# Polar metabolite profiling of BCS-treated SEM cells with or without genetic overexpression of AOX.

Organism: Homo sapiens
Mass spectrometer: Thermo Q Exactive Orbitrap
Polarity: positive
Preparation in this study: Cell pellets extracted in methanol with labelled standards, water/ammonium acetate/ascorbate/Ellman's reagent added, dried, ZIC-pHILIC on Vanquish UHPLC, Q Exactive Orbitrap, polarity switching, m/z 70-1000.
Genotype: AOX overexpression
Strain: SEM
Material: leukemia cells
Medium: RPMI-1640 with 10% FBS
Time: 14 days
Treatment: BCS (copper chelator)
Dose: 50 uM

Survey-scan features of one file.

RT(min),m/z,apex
3.58,118.086,1.0e6
3.60,170.081,3.9e6
3.60,873.913,1.4e6
3.65,113.071,6.7e5
3.68,478.951,9.3e5
3.75,232.153,2.4e6
3.82,477.948,5.7e6
3.85,445.975,8.8e7
3.85,410.938,1.1e6
3.85,258.079,1.0e6
3.85,479.943,9.5e5
3.87,199.026,7.1e5
3.90,118.086,8.0e5
4.02,172.060,6.5e5
4.04,180.086,1.1e6
4.04,232.081,8.3e5
4.07,118.086,1.0e6
4.12,257.076,9.1e6
4.22,343.111,6.5e5
4.41,136.061,2.5e7
4.41,118.086,9.7e5
4.48,114.066,1.1e6
4.58,117.085,2.0e6
4.61,220.117,5.0e6
4.61,114.066,2.8e6
4.63,289.054,1.7e6
4.73,148.060,1.1e6
4.85,130.159,7.5e5
4.92,148.060,1.3e6
5.00,88.075,1.5e6
5.07,88.075,9.4e5
5.09,129.104,1.2e7
5.09,166.086,1.1e7
5.09,120.080,4.8e6
5.09,413.992,2.0e6
5.09,128.101,8.5e5
5.12,176.113,2.4e7
5.12,175.110,2.0e6
5.14,148.060,1.0e6
5.17,185.092,7.1e5
5.19,413.981,1.4e6
5.24,130.159,2.7e6
5.29,413.975,1.2e6
5.29,140.107,7.4e5
5.34,158.117,5.1e6
5.36,140.107,9.3e5
5.44,139.119,9.1e5
5.51,86.096,1.3e6
5.51,92.110,7.1e5
5.61,92.110,1.3e6
5.63,414.003,1.6e8
5.63,809.971,1.1e7
5.63,378.966,1.7e6
5.65,132.102,1.2e7
5.73,353.114,5.0e6
5.73,144.982,8.3e5
5.75,86.096,4.1e6
5.75,415.096,1.4e6
5.75,431.090,6.5e5
5.78,139.119,1.6e7
5.78,351.008,1.5e6
5.78,364.987,1.5e6
5.78,367.003,8.4e5
5.80,337.029,5.5e6
5.80,301.047,2.9e6
5.80,168.011,2.4e6
5.80,335.014,8.1e5
5.80,336.022,7.8e5
5.83,127.061,1.3e7
5.83,319.018,1.4e6
5.85,418.959,3.8e6
5.85,814.927,1.8e6
5.87,112.050,1.3e6
5.87,434.933,9.7e5
5.87,338.033,7.5e5
5.90,204.122,4.4e6
5.95,92.110,4.3e6
6.02,86.096,1.1e7
6.05,118.086,4.7e7
6.05,132.102,3.5e7
6.05,92.110,6.4e6
6.10,139.119,2.9e7
6.10,138.115,8.8e5
6.12,119.089,2.4e6
6.12,136.061,9.1e5
6.12,133.072,8.9e5
6.17,102.055,7.1e6
6.17,156.072,2.0e6
6.22,171.112,1.6e6
6.24,130.159,1.6e6
6.27,120.065,7.2e6
6.29,102.055,1.0e7
6.29,414.004,3.2e6
6.29,233.076,6.5e5
6.37,203.102,8.4e5
6.39,188.070,6.1e6
6.39,205.097,5.2e6
6.42,156.072,2.6e7
6.42,150.058,1.0e7
6.42,138.048,9.0e6
